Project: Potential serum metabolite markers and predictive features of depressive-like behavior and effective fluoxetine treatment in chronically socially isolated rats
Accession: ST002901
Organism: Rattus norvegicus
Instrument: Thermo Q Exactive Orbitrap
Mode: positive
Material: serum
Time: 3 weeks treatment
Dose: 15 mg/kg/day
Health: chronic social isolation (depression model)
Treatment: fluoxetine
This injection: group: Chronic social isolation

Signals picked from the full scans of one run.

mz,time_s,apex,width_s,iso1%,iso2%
74.0232,1014,1.5e5,13,-,-
154.1296,1014,1.5e5,13,-,-
67.0542,1014,1.2e5,13,-,-
369.1182,1014,1.2e5,16,-,-
527.2498,1014,1.1e5,16,-,-
477.2690,1014,9.0e4,13,-,-
331.1640,1014,8.4e4,13,-,-
126.0660,1014,8.3e4,471,-,-
106.0649,1014,8.3e4,13,-,-
142.0860,1014,8.2e4,82,-,-
337.1812,1014,8.1e4,16,-,-
85.0775,1014,7.7e4,13,-,-
215.0871,1014,7.2e4,13,-,-
178.1223,1014,6.9e4,135,-,-
493.2411,1014,6.9e4,13,-,-
171.1125,1014,6.7e4,26,-,-
315.1868,1014,6.2e4,16,-,-
242.0580,1014,5.6e4,13,-,-
272.0910,1014,4.7e4,13,-,-
82.0650,1014,4.6e4,33,-,-
196.1257,1014,4.2e4,142,-,-
90.0548,1018,1.1e6,30,-,-
137.1010,1018,1.0e5,20,-,-
185.6297,1018,8.8e4,16,-,-
83.0809,1018,6.3e4,30,-,-
173.1282,1018,5.1e4,49,-,-
129.1045,1018,4.3e4,43,-,-
525.3729,1018,4.1e4,62,-,-
212.0946,1018,4.0e4,36,-,-
213.1593,1018,2.7e4,30,-,-
132.1017,1024,1.3e6,59,-,-
205.1543,1024,7.9e5,17,10,-
123.5940,1024,5.3e5,17,-,-
72.0807,1024,3.3e5,20,-,-
88.0391,1024,3.1e5,472,-,-
229.1540,1024,8.6e4,17,-,-
351.2113,1024,5.1e4,16,-,-
178.0583,1024,4.2e4,26,-,-
103.0865,1024,3.8e4,73,-,-
142.1166,1024,3.3e4,70,-,-
128.0704,1028,8.4e5,30,9,-
144.9819,1028,8.2e5,63,-,-
241.1289,1028,8.1e5,13,-,-
187.1438,1028,1.3e5,13,-,-
188.1151,1028,8.3e4,13,-,-
121.0683,1028,5.8e4,13,-,-
152.0697,1028,5.3e4,23,-,-
170.1172,1028,3.0e4,66,-,-
127.0864,1028,2.9e4,70,-,-
163.1155,1028,2.8e4,66,-,-
130.1225,1028,2.6e4,66,-,-
96.0572,1028,2.2e4,86,-,-
70.0651,1031,1.0e6,10,-,-
204.1339,1031,2.1e5,13,-,-
260.1962,1031,8.3e4,13,-,-
375.2225,1031,4.8e4,13,-,-
345.1473,1031,3.2e4,20,-,-
137.1071,1031,2.7e4,66,-,-
582.2914,1031,2.4e4,70,-,-
164.0736,1034,1.3e6,17,-,-
265.1863,1034,8.8e5,13,-,-
134.0940,1034,3.0e5,17,-,-
76.0392,1034,2.7e5,83,-,-
233.0214,1034,1.6e5,13,-,-
71.0684,1034,1.4e5,17,-,-
97.0759,1034,1.0e5,96,-,-
258.0754,1034,5.9e4,10,-,-
123.0913,1034,5.7e4,33,-,-
152.1067,1034,3.0e4,66,-,-
103.0582,1034,2.9e4,20,-,-
256.1748,1034,2.6e4,56,-,-
92.1101,1034,2.5e4,211,-,-
201.1229,1034,1.9e4,33,-,-
177.0607,1038,5.9e5,20,4,-
144.1381,1038,5.6e5,17,-,-
190.1566,1038,4.8e5,13,-,-
155.0788,1038,4.5e5,17,-,-
133.0914,1038,2.2e5,13,-,-
319.1053,1038,1.1e5,13,-,-
331.1321,1038,9.4e4,17,-,-
309.1506,1038,6.5e4,13,-,-
128.1431,1038,6.5e4,20,-,-
341.0873,1038,5.2e4,13,-,-
154.0496,1038,3.4e4,149,-,-
156.0717,1038,2.4e4,152,-,-
172.1328,1038,2.2e4,83,-,-
211.1411,1041,8.4e4,17,-,-
187.1806,1041,6.9e4,13,-,-
157.0970,1041,4.8e4,53,-,-
68.0495,1041,3.7e4,95,-,-
159.1125,1041,3.4e4,70,-,-
189.0462,1041,3.3e4,70,-,-
236.1639,1041,2.9e4,50,-,-
94.0619,1041,2.8e4,158,-,-
632.8150,1041,2.7e4,46,-,-
133.0633,1041,2.2e4,73,-,-
135.0875,1041,2.2e4,36,-,-
122.5470,1041,2.1e4,66,-,-
111.0439,1041,2.0e4,20,-,-
90.0548,1044,1.1e6,122,-,-
244.1286,1044,3.5e5,13,-,-
137.0707,1044,3.0e4,372,-,-
72.0444,1044,2.5e4,356,-,-
83.0454,1044,2.4e4,50,-,-
120.0654,1047,3.5e5,86,-,-
153.1132,1047,1.7e5,16,-,-
191.0763,1047,1.0e5,43,-,-
83.0518,1047,8.3e4,26,-,-
75.0570,1047,2.6e4,66,-,-
255.0032,1047,2.5e4,23,-,-
153.0325,1047,2.5e4,119,-,-
140.0815,1047,2.3e4,333,-,-
171.0763,1047,2.1e4,26,-,-
130.1055,1047,2.0e4,16,-,-
101.0609,1047,2.0e4,37,-,-
193.1432,1047,2.0e4,43,-,-
213.0979,1051,6.4e4,16,-,-
112.0993,1051,3.5e4,26,-,-
195.1602,1054,9.0e4,20,-,-
204.1228,1054,3.1e4,93,-,-
144.9819,1057,7.4e5,26,-,-
260.1711,1057,7.9e4,13,-,-
215.1249,1057,3.1e4,46,-,-
160.0754,1057,2.6e4,89,-,-
520.3382,1057,2.4e4,43,-,-
81.0422,1061,3.9e4,287,-,-
154.0859,1061,3.7e4,66,-,-
148.0966,1061,3.5e4,155,-,-
167.0893,1061,2.3e4,142,-,-
163.1074,1064,4.3e5,13,-,-
170.1649,1064,2.7e5,17,-,-
145.0970,1064,6.2e4,33,-,-
759.5695,1064,2.2e4,125,-,-
144.9819,1067,7.5e5,17,-,-
246.1330,1067,5.1e4,122,-,-
238.0825,1067,2.9e4,36,-,-
180.1017,1067,2.3e4,70,-,-
132.1017,1071,1.1e6,13,8,-
146.0809,1071,3.5e5,230,-,-
239.0968,1071,4.3e4,33,-,-
139.0864,1071,3.2e4,280,-,-
134.0810,1071,2.3e4,208,-,-
151.6253,1074,7.3e5,20,15,-
302.2429,1074,3.7e4,17,-,-
132.9870,1074,2.0e4,37,-,-
197.1282,1074,2.0e4,40,-,-
189.1342,1077,2.0e5,13,-,-
295.1493,1077,1.2e5,23,15,-
317.1309,1077,2.6e4,13,-,-
123.0551,1081,6.3e5,359,-,-
140.0679,1081,8.1e4,142,-,-
81.0425,1081,3.5e4,37,-,-
254.0935,1081,1.9e4,30,-,-
136.0480,1084,2.4e4,129,-,-
331.1467,1087,5.7e5,13,11,-
232.1400,1087,5.3e5,13,-,-
291.1543,1087,4.0e5,13,12,-
139.0976,1087,3.0e5,10,8,-
353.1286,1087,1.1e5,13,-,-
273.1438,1087,7.1e4,13,-,-
276.1660,1087,5.6e4,27,-,-
363.0837,1087,2.1e4,30,-,-
122.0711,1090,3.8e4,30,-,-
762.4345,1090,2.5e4,13,-,-
139.0976,1094,3.5e5,13,6,-
117.1020,1097,3.7e4,76,-,-
90.0912,1100,6.5e5,17,-,-
60.0446,1100,2.4e5,93,-,-
250.1770,1100,5.5e4,132,-,-
209.9456,1100,3.4e4,102,-,-
210.0571,1100,3.1e4,178,-,-
132.9869,1100,2.5e4,92,-,-
118.1224,1100,2.3e4,126,-,-
192.1016,1100,2.3e4,112,-,-
83.0678,1104,7.3e4,13,-,-
105.0422,1107,8.4e5,224,-,-
248.1597,1107,8.1e4,13,-,-
158.9638,1107,7.5e4,165,-,-
202.1910,1107,6.2e4,13,-,-
632.8153,1107,2.0e4,69,-,-
202.1071,1107,1.9e4,309,-,-
206.1515,1110,8.9e5,26,22,-
161.1281,1110,1.2e5,13,-,-
204.1339,1110,6.4e4,13,-,-
210.1120,1110,2.3e4,76,-,-
238.0798,1110,2.1e4,96,-,-
83.0401,1114,3.4e4,76,-,-
146.1649,1120,7.4e5,106,8,-
156.1492,1120,2.3e5,16,-,-
130.1336,1124,3.9e5,13,-,-
141.1132,1124,3.2e5,59,-,-
135.0026,1124,1.3e5,152,-,-
125.1071,1124,1.2e5,817,-,-
113.1071,1124,7.1e4,16,-,-
172.1441,1124,4.3e4,23,-,-
168.0652,1124,3.9e4,119,-,-
139.0500,1124,3.0e4,122,-,-
195.9931,1124,2.3e4,139,-,-
155.0812,1124,2.1e4,409,-,-
164.9298,1124,2.1e4,53,-,-
61.0398,1127,1.0e6,129,-,-
117.1384,1127,7.3e5,26,6,-
123.0551,1127,7.2e5,79,-,-
114.0660,1127,6.7e5,93,-,-
130.1588,1127,6.3e5,125,11,-
128.0704,1127,6.0e5,43,-,-
72.0807,1127,4.8e5,79,-,-
125.0150,1127,4.6e5,505,-,-
226.0802,1127,4.1e5,825,-,-
60.0558,1127,3.4e5,217,-,-
120.0653,1127,2.9e5,112,-,-
61.0286,1127,2.1e5,139,-,-
76.0392,1127,2.1e5,53,-,-
110.0599,1127,1.0e5,570,-,-
238.0888,1127,6.8e4,141,-,-
143.1177,1127,5.6e4,501,-,-
180.0863,1127,4.3e4,158,-,-
156.1381,1127,3.9e4,538,-,-
156.0418,1127,3.7e4,263,-,-
234.1595,1127,3.3e4,20,-,-
144.0805,1127,3.1e4,92,-,-
164.9202,1127,3.0e4,46,-,-
141.0656,1127,2.9e4,171,-,-
127.0499,1127,2.4e4,455,-,-
221.0916,1127,2.3e4,149,-,-
224.0832,1130,1.4e6,551,-,-
88.0755,1130,1.2e6,135,-,-
126.1023,1130,1.2e6,16,7,-
144.9819,1130,8.4e5,99,-,-
146.1649,1130,8.2e5,40,7,-
74.0600,1130,7.3e5,162,-,-
90.0912,1130,7.3e5,36,-,-
84.0572,1130,4.1e5,36,-,-
173.0781,1130,2.9e5,498,-,-
102.0548,1130,2.8e5,72,-,-
109.0758,1130,2.8e5,16,-,-
129.1384,1130,1.5e5,204,-,-
168.0385,1130,1.4e5,893,-,-
80.9478,1130,7.1e4,92,-,-
238.1088,1130,5.3e4,435,-,-
209.1379,1130,4.7e4,227,-,-
216.9224,1130,3.8e4,96,-,-
143.0812,1130,3.0e4,155,-,-
176.1132,1130,2.9e4,171,-,-
352.3200,1130,2.8e4,429,-,-
151.0863,1130,2.7e4,485,-,-
121.0645,1130,2.6e4,98,-,-
121.9742,1130,2.6e4,99,-,-
148.0753,1130,2.2e4,56,-,-
158.0809,1130,2.1e4,181,-,-
234.1443,1133,2.0e4,13,-,-
107.9666,1137,4.8e4,99,-,-
126.1275,1137,2.3e4,99,-,-
90.9765,1140,1.9e5,303,-,-
143.1540,1140,2.8e4,17,-,-
270.9770,1140,2.6e4,142,-,-
148.9931,1143,2.0e4,59,-,-
104.1068,1147,1.4e6,20,-,-
317.2176,1147,5.7e4,20,-,-
880.1922,1147,4.7e4,20,-,-
153.1019,1147,2.1e4,439,-,-
84.0573,1150,3.8e5,30,-,-
874.6969,1150,3.6e5,23,10,-
874.4458,1150,3.2e5,23,81,-
874.1955,1150,1.7e5,23,-,-
875.1978,1150,1.6e5,20,-,-
112.1118,1150,5.4e4,201,-,-
879.9408,1150,5.3e4,20,72,-
95.0602,1153,1.5e6,26,-,-
171.1488,1153,5.6e5,429,10,-
130.0860,1153,4.7e5,26,-,-
250.1544,1153,6.2e4,20,-,-
394.2996,1153,2.7e4,40,-,-
206.0728,1153,2.6e4,158,-,-
83.0517,1157,7.1e4,17,-,-
189.0730,1157,6.0e4,129,-,-
174.1597,1157,2.9e4,20,-,-
238.0822,1157,2.4e4,69,-,-
213.9825,1157,2.3e4,132,-,-
83.0582,1160,3.3e5,30,-,-
246.1804,1160,2.7e4,13,-,-
172.1329,1160,2.2e4,39,-,-
141.1132,1163,2.4e5,13,-,-
152.0703,1163,6.4e4,502,-,-
82.9448,1163,2.6e4,142,-,-
132.1017,1166,9.0e5,29,-,-
114.0660,1166,5.6e5,16,-,-
112.0867,1166,3.6e5,23,-,-
81.0471,1166,2.9e4,20,-,-
122.0598,1166,2.1e4,525,-,-
104.1068,1170,1.6e6,46,-,-
90.0912,1170,6.9e5,75,-,-
168.1227,1170,1.6e5,544,-,-
224.0647,1170,2.0e4,89,-,-
61.0286,1173,2.0e5,69,-,-
131.1289,1176,5.6e4,13,-,-
112.0901,1179,1.5e5,16,-,-
112.0822,1179,1.3e5,10,-,-
112.0812,1179,5.3e4,13,-,-
161.1281,1179,2.5e4,36,-,-
113.0901,1183,1.6e6,16,2,-
215.0348,1183,2.3e5,20,-,-
285.0876,1183,1.7e5,13,-,-
136.0867,1183,1.7e5,16,-,-
217.0330,1183,8.4e4,20,-,-
134.0687,1183,5.7e4,13,-,-
68.0495,1183,3.8e4,23,-,-
174.0082,1183,2.7e4,13,-,-
96.0571,1183,2.1e4,194,-,-
83.0803,1186,4.3e4,39,-,-
188.1754,1189,1.4e6,16,9,-
70.0651,1189,1.4e5,330,-,-
372.3180,1189,2.2e4,49,-,-
169.0969,1189,2.1e4,155,-,-
74.0600,1193,5.4e5,184,-,-
84.0573,1193,4.2e5,59,-,-
103.1228,1193,1.5e5,16,-,-
132.0030,1193,3.3e4,164,-,-
123.0913,1193,2.8e4,89,-,-
87.0997,1193,2.1e4,306,-,-
138.0660,1193,2.0e4,201,-,-
240.2065,1196,6.7e4,16,-,-
144.9819,1199,7.3e5,52,-,-
130.0861,1199,4.0e5,161,-,-
141.1132,1199,2.7e5,62,-,-
159.1489,1199,1.8e5,16,-,-
225.0289,1199,3.8e4,56,-,-
125.9811,1199,3.2e4,13,-,-
105.0697,1199,2.8e4,409,-,-
81.5202,1199,2.8e4,43,-,-
154.0047,1199,2.4e4,43,-,-
111.0390,1199,2.3e4,29,-,-
228.0071,1199,2.2e4,43,-,-
150.0911,1199,2.1e4,475,-,-
222.0546,1202,2.5e5,33,10,-
171.0053,1202,2.1e5,39,-,-
140.0013,1202,1.9e5,36,-,-
180.0441,1202,1.9e5,43,8,-
296.9700,1202,1.5e5,23,-,-
227.0334,1202,1.5e5,46,-,-
193.9734,1202,1.4e5,56,-,-
185.0228,1202,1.0e5,20,-,-
213.0179,1202,9.3e4,46,-,-
140.0210,1202,6.2e4,39,-,-
255.9434,1202,5.4e4,29,-,-
167.0194,1202,4.7e4,36,-,-
340.9960,1202,4.7e4,36,-,-
212.0318,1202,4.5e4,29,-,-
299.9694,1202,4.5e4,36,-,-
227.0445,1202,4.0e4,43,-,-
143.9966,1202,3.9e4,39,-,-
241.0490,1202,3.4e4,33,-,-
370.9563,1202,3.3e4,39,-,-
310.9853,1202,3.3e4,20,-,-
200.0340,1202,3.2e4,46,-,-
200.0226,1202,3.2e4,43,-,-
184.0025,1202,3.0e4,59,-,-
326.9298,1202,2.8e4,26,-,-
98.9747,1202,2.5e4,26,-,-
175.0025,1202,2.2e4,29,-,-
126.9891,1202,2.1e4,33,-,-
238.0819,1202,2.0e4,36,-,-
84.9591,1206,5.5e4,43,-,-
207.9889,1206,3.8e4,49,-,-
123.0487,1206,3.5e4,36,-,-
167.0067,1209,6.5e4,26,-,-
167.0200,1209,4.5e4,43,-,-
269.9592,1209,2.1e4,20,-,-
139.0177,1212,1.4e6,39,-,-
125.9857,1212,6.5e5,39,-,-
122.5469,1212,3.1e5,43,-,-
102.0337,1212,2.9e5,39,-,-
97.9911,1212,1.7e5,36,-,-
186.0183,1212,1.5e5,52,-,-
186.0070,1212,8.4e4,46,-,-
168.0100,1212,6.8e4,43,-,-
174.1598,1212,6.0e4,26,-,-
167.0051,1212,5.8e4,26,-,-
142.0972,1212,4.7e4,16,-,-
312.9422,1212,4.6e4,59,-,-
143.0106,1212,3.0e4,43,-,-
167.0032,1212,2.2e4,36,-,-
157.1333,1212,2.1e4,66,-,-
104.1068,1215,1.4e6,26,-,-
185.0231,1215,5.5e4,30,-,-
151.0306,1215,2.2e4,300,-,-
237.9992,1215,2.2e4,49,-,-
304.1745,1215,2.0e4,168,-,-
102.5353,1219,3.5e4,33,-,-
249.1551,1219,2.4e4,13,-,-
103.1228,1222,5.7e5,20,7,-
136.0479,1222,2.1e4,85,-,-
83.0684,1225,6.6e4,26,-,-
125.9814,1225,2.5e4,26,-,-
114.0660,1232,5.2e5,26,-,-
238.0809,1232,2.2e4,49,-,-
132.1017,1235,7.5e5,26,-,-
90.0548,1235,6.1e5,56,-,-
141.1132,1235,2.7e5,13,-,-
160.1806,1235,6.5e4,112,-,-
